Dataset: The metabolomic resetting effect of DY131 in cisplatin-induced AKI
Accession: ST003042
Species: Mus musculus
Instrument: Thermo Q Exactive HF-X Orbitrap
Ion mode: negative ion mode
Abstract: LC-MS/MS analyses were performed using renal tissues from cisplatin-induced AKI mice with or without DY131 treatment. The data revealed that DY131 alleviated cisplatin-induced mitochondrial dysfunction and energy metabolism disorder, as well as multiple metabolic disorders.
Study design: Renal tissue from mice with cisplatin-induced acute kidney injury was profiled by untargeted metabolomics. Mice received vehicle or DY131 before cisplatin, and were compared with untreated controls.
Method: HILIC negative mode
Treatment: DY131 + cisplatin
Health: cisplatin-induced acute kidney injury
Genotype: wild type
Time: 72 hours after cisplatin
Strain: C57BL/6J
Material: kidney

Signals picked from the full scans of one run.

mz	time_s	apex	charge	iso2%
437.267	268	5.5e4	-	-
92.024	268	3.4e4	-	-
522.283	269	1.2e5	-	-
126.018	269	7.4e4	-	-
143.107	269	5.0e4	-	-
108.044	269	1.6e4	-	-
206.048	270	1.6e5	1	-
571.287	270	6.3e4	-	-
402.070	270	5.2e4	-	-
162.055	270	3.0e4	-	-
383.076	270	2.3e4	-	-
362.049	270	1.4e4	-	-
88.039	271	2.6e5	-	-
308.077	271	3.7e4	-	-
160.910	271	2.7e4	-	-
297.243	271	2.4e4	-	-
82.029	271	2.0e4	-	-
194.081	271	1.6e4	-	-
228.990	271	1.2e4	-	-
260.077	272	2.7e5	-	-
496.268	272	2.2e5	1	-
140.034	272	1.4e5	-	-
319.139	272	9.0e4	-	-
188.092	272	4.6e4	-	-
619.288	273	2.6e5	-	-
152.034	273	1.0e5	-	-
170.045	273	6.6e4	-	-
177.033	273	5.6e4	-	-
132.867	273	5.4e4	-	-
409.235	273	2.7e4	-	-
293.175	273	2.5e4	-	-
235.181	273	1.8e4	-	-
184.060	273	1.8e4	-	-
235.973	273	1.6e4	-	-
86.006	274	8.0e4	-	-
482.287	274	4.0e4	-	-
234.975	274	3.2e4	-	-
239.077	274	2.7e4	-	-
173.986	274	2.5e4	-	-
299.005	274	1.6e4	-	-
597.305	275	1.9e5	-	-
199.169	275	2.4e4	-	-
256.058	276	1.2e5	-	-
258.056	276	4.4e4	-	-
295.227	276	1.7e4	-	-
247.013	276	1.2e4	-	-
595.288	277	6.2e4	-	-
220.082	277	3.9e4	-	-
250.144	277	3.0e4	-	-
236.078	277	2.7e4	-	-
374.992	277	2.2e4	-	-
236.992	277	1.6e4	-	-
139.039	277	1.5e4	-	-
381.228	277	1.4e4	-	-
571.287	278	2.2e5	-	-
203.022	278	5.5e4	-	-
183.015	278	5.8e4	-	-
285.093	278	5.8e4	-	-
150.055	278	3.3e4	-	-
215.032	278	2.6e4	-	-
242.051	278	2.0e4	-	-
359.014	278	1.3e4	-	-
87.019	279	2.4e5	-	-
222.097	279	7.4e4	-	-
206.154	279	4.9e4	-	-
219.977	279	1.9e4	-	-
218.006	280	7.0e4	-	-
168.102	280	1.6e4	-	-
138.019	281	1.2e5	-	-
621.333	281	3.4e4	-	-
179.037	282	6.0e4	-	-
160.060	283	1.2e5	-	-
129.055	283	8.9e4	-	-
109.051	283	6.4e4	-	-
91.028	283	2.7e4	-	-
322.060	284	7.0e4	-	-
324.094	284	5.2e4	-	-
246.074	284	4.7e4	-	-
127.896	284	4.2e4	-	-
221.066	284	3.4e4	-	-
328.981	285	1.8e5	-	-
125.899	285	1.4e5	-	-
185.056	285	1.2e5	-	-
131.034	285	6.4e4	-	-
176.987	285	3.7e4	-	-
451.089	285	3.2e4	-	-
227.201	285	2.8e4	-	-
241.217	285	2.7e4	-	-
78.958	286	1.4e5	-	-
256.236	286	7.8e4	-	-
94.979	286	7.6e4	-	-
191.019	286	5.8e4	-	-
469.100	286	3.9e4	-	-
80.964	286	3.6e4	-	-
150.041	287	2.4e5	-	-
126.030	287	6.5e4	-	-
311.168	287	3.7e4	-	-
166.050	288	5.4e4	-	-
173.081	288	3.0e4	-	-
288.076	289	2.1e5	-	-
129.678	289	6.2e4	-	-
100.003	289	4.1e4	-	-
125.034	289	4.0e4	-	-
398.265	290	1.2e5	-	-
367.300	290	7.4e4	-	-
127.014	290	6.5e4	-	-
148.039	290	6.1e4	-	-
102.018	290	6.1e4	-	-
212.090	291	2.0e5	-	-
327.192	291	1.3e5	-	-
233.154	291	3.0e4	-	-
208.118	291	2.2e5	-	-
252.144	291	7.5e4	-	-
198.089	291	5.6e4	-	-
159.029	291	4.4e4	-	-
160.923	292	8.1e4	-	-
94.029	292	5.2e4	-	-
240.160	293	3.6e4	-	-
162.055	293	2.8e4	-	-
122.023	294	9.3e4	-	-
112.998	294	7.8e4	-	-
124.039	294	7.2e4	-	-
190.995	294	7.1e4	-	-
172.060	294	5.8e4	-	-
316.116	294	4.6e4	-	-
309.170	294	4.5e4	-	-
131.993	295	1.9e5	-	-
105.978	295	6.0e4	-	-
371.058	296	3.6e4	-	-
304.097	297	2.8e5	-	-
156.990	297	1.8e5	-	-
109.051	297	5.5e4	-	-
283.078	297	5.5e4	-	-
114.055	297	4.6e4	-	-
367.104	297	3.4e4	-	-
156.065	298	3.0e4	-	-
139.025	299	9.5e4	-	-
226.083	300	1.5e5	-	-
125.899	300	1.4e5	-	-
74.024	300	6.0e4	-	-
132.867	300	5.1e4	-	-
127.896	300	4.9e4	-	-
230.102	300	4.9e4	-	-
327.181	300	4.4e4	-	-
134.864	300	3.3e4	-	-
446.066	300	2.2e4	-	-
370.080	300	2.1e4	-	-
341.083	301	1.0e5	-	-
314.064	301	6.2e4	-	-
143.070	301	5.6e4	-	-
150.055	301	4.1e4	-	-
280.236	301	3.8e4	-	-
311.077	301	3.1e4	-	-
219.007	301	2.5e4	-	-
136.862	301	1.8e4	-	-
219.977	301	3.0e4	-	-
234.975	301	2.7e4	-	-
181.047	302	2.3e5	-	-
147.945	302	5.2e4	-	-
244.043	302	4.6e4	-	-
284.267	302	3.1e4	-	-
209.066	302	1.8e4	-	-
235.973	302	1.5e4	-	-
174.991	303	9.3e4	-	-
253.217	303	4.4e4	-	-
374.991	303	3.9e4	-	-
247.040	303	2.5e4	-	-
232.118	304	2.8e5	-	-
299.072	304	1.5e5	1	-
203.022	304	7.0e4	-	-
174.076	304	5.2e4	-	-
223.056	304	4.2e4	-	-
149.944	304	2.3e4	-	-
236.077	304	2.2e4	-	-
340.125	304	2.2e4	-	-
359.014	304	1.9e4	-	-
190.036	304	1.5e4	-	-
86.024	306	1.8e4	-	-
154.036	307	4.8e4	-	-
272.062	308	1.1e5	-	-
139.025	308	7.9e4	-	-
245.043	308	5.7e4	-	-
137.023	308	4.5e4	-	-
135.044	308	3.9e4	-	-
146.965	309	2.0e5	-	-
150.038	309	1.1e5	-	-
306.033	309	9.6e4	-	-
202.025	309	7.6e4	-	-
254.015	309	5.8e4	-	-
220.995	309	4.7e4	-	-
109.051	309	4.5e4	-	-
282.252	309	3.4e4	-	-
226.996	309	3.1e4	-	-
162.055	309	2.3e4	-	-
250.145	309	2.1e4	-	-
160.910	309	2.1e4	-	-
293.175	309	2.0e4	-	-
241.217	309	1.9e4	-	-
186.112	309	1.2e4	-	-
102.018	310	1.6e5	-	-
290.055	310	2.4e4	-	-
82.029	310	1.2e4	-	-
244.066	311	8.9e4	-	-
230.046	311	3.1e4	-	-
192.958	311	1.9e4	-	-
192.065	311	1.4e4	-	-
369.121	312	7.6e4	-	-
236.085	312	3.2e4	-	-
212.067	312	2.9e4	-	-
233.154	312	2.1e4	-	-
328.106	313	1.1e5	-	-
122.975	313	1.1e5	-	-
110.024	313	6.4e4	-	-
303.232	313	3.4e4	-	-
144.029	314	1.9e5	-	-
88.003	314	1.8e5	-	-
340.125	314	1.2e5	-	-
245.992	314	4.3e4	-	-
324.094	314	2.7e4	-	-
311.168	314	2.4e4	-	-
199.169	314	2.0e4	-	-
180.058	315	1.8e5	-	-
178.050	315	6.4e4	-	-
78.958	315	5.4e4	-	-
191.019	315	4.8e4	-	-
302.072	315	3.7e4	-	-
206.010	316	9.1e4	-	-
114.018	316	6.8e4	-	-
281.996	317	2.1e5	-	-
751.077	317	1.0e5	-	-
999.110	318	2.3e5	-	-
346.989	318	1.2e5	-	-
283.264	319	1.3e5	-	-
218.006	322	7.9e4	-	-
95.951	322	3.9e4	-	-
260.023	323	9.4e4	-	-
94.979	323	8.4e4	-	-
221.066	323	4.3e4	-	-
85.028	324	2.7e5	-	-
366.108	324	1.9e5	-	-
275.031	324	1.6e5	-	-
286.024	324	1.2e5	-	-
203.022	324	5.1e4	-	-
282.252	324	4.8e4	-	-
279.233	324	2.0e5	-	-
131.034	324	1.7e5	-	-
149.044	324	1.5e5	-	-
71.013	324	1.4e5	-	-
75.007	324	1.3e5	-	-
120.037	324	1.2e5	-	-
192.033	324	9.0e4	-	-
105.018	325	2.2e5	-	-
196.001	325	1.1e5	-	-
182.031	325	9.0e4	-	-
256.236	325	8.0e4	-	-
73.028	325	4.9e4	-	-
123.901	326	2.1e5	-	-
360.130	326	1.9e5	-	-
127.014	326	6.6e4	-	-
177.039	326	4.8e4	-	-
262.069	326	4.8e4	-	-
158.909	326	4.7e4	-	-
327.180	326	4.4e4	-	-
125.899	327	9.6e4	-	-
208.984	327	7.4e4	-	-
150.041	327	5.1e4	-	-
202.025	327	4.0e4	-	-
93.033	327	2.8e4	-	-
174.991	328	6.2e4	-	-
229.082	328	5.1e4	-	-
159.029	328	4.5e4	-	-
96.968	329	6.4e4	-	-
254.015	329	4.1e4	-	-
132.867	329	3.4e4	-	-
315.080	329	3.1e4	-	-
127.896	329	3.0e4	-	-
269.212	329	2.6e4	-	-
165.055	329	2.3e4	-	-
78.958	329	2.0e4	-	-
146.965	330	2.3e5	-	-
146.045	330	1.2e5	-	-
199.968	330	1.1e5	-	-
238.049	330	7.9e4	-	-
237.091	330	5.6e4	-	-
167.012	330	4.4e4	-	-
341.083	330	4.0e4	-	-
253.217	330	3.9e4	-	-
125.034	330	2.4e4	-	-
190.036	330	2.0e4	-	-
359.051	330	1.9e4	-	-
336.023	330	1.9e4	-	-
160.910	331	1.9e4	-	-
137.023	332	4.0e4	-	-
284.267	332	2.5e4	-	-
199.169	332	1.7e4	-	-
337.043	333	1.9e5	-	-
85.003	333	8.5e4	-	-
142.050	333	8.0e4	-	-
172.957	333	4.6e4	-	-
162.055	333	2.2e4	-	-
74.024	333	2.2e4	-	-
214.048	335	9.5e4	-	-
129.055	335	9.0e4	-	-
202.938	336	2.4e5	-	-
152.034	336	7.2e4	-	-
314.980	336	6.8e4	-	-
143.969	336	1.6e5	-	-
410.909	336	1.2e5	-	-
204.936	336	8.1e4	-	-
166.050	336	7.1e4	-	-
588.833	337	2.8e5	-	-
844.828	337	2.5e5	-	-
882.764	337	2.4e5	-	-
786.786	337	2.2e5	-	-
688.808	337	2.1e5	-	-
356.941	337	1.6e5	-	-
884.759	337	1.4e5	-	-
604.865	337	1.3e5	-	-
590.831	337	1.3e5	-	-
980.741	337	1.1e5	-	-
982.735	337	9.9e4	-	-
156.449	338	2.3e5	-	-
132.945	338	1.3e5	-	-
312.932	338	1.1e5	-	-
392.879	338	1.0e5	-	-
176.035	338	7.3e4	-	-
137.995	340	1.4e5	-	-
294.902	340	1.1e5	-	-
112.998	340	8.8e4	-	-
244.093	341	2.2e5	-	-
109.051	341	1.8e5	-	-
206.154	341	5.0e4	-	-
125.034	341	3.5e4	-	-
147.029	341	3.1e4	-	-
202.025	341	2.5e4	-	-
240.160	341	2.1e4	-	-
175.983	342	1.1e5	-	-
137.023	342	4.7e4	-	-
199.968	342	4.1e4	-	-
114.935	343	2.7e5	-	-
173.056	343	1.5e5	-	-
253.092	343	6.2e4	-	-
131.994	343	4.3e4	-	-
229.082	343	3.9e4	-	-
242.043	343	3.4e4	-	-
154.036	343	3.2e4	-	-
282.251	343	3.1e4	-	-
86.024	343	3.0e4	-	-
153.029	343	1.8e4	-	-
169.061	343	1.4e4	-	-
241.217	343	1.4e4	-	-
193.071	343	1.3e4	-	-
125.899	344	7.1e4	-	-
105.018	344	6.6e4	-	-
199.097	344	4.6e4	-	-
132.867	344	3.5e4	-	-
118.040	344	2.8e4	-	-
91.029	344	2.5e4	-	-
350.869	344	2.5e4	-	-
134.864	344	2.0e4	-	-
160.910	344	2.0e4	-	-
172.097	344	1.9e4	-	-
123.901	345	1.6e5	-	-
167.012	345	3.0e4	-	-
127.896	345	2.7e4	-	-
183.973	345	1.6e4	-	-
162.939	346	5.8e4	-	-
165.040	346	5.3e4	-	-
334.838	346	1.8e4	-	-
236.860	347	2.9e4	-	-
196.993	347	2.2e4	-	-
156.066	348	2.3e4	-	-
293.176	348	1.5e4	-	-
236.105	348	8.0e3	-	-
179.055	349	1.4e5	-	-
120.037	349	9.6e4	-	-
157.122	349	6.1e4	-	-
295.227	349	1.8e4	-	-
108.044	349	1.5e4	-	-
219.974	349	1.4e4	-	-
376.905	349	1.0e4	-	-
235.981	350	3.3e4	-	-
252.892	350	2.2e4	-	-
277.217	350	1.4e4	-	-
125.017	350	1.9e5	-	-
143.070	350	5.5e4	-	-
284.267	350	2.1e4	-	-
187.097	351	2.8e5	1	-
171.102	352	2.4e5	-	-
167.020	352	1.5e5	-	-
116.933	352	1.1e5	-	-
174.991	352	6.6e4	-	-
255.109	352	4.5e4	-	-
220.007	352	2.4e4	-	-
169.086	352	1.9e4	-	-
219.007	352	8.3e3	-	-
99.007	353	1.5e5	-	-
419.064	353	1.2e5	1	-
144.065	353	4.8e4	-	-
418.067	353	3.2e4	-	-
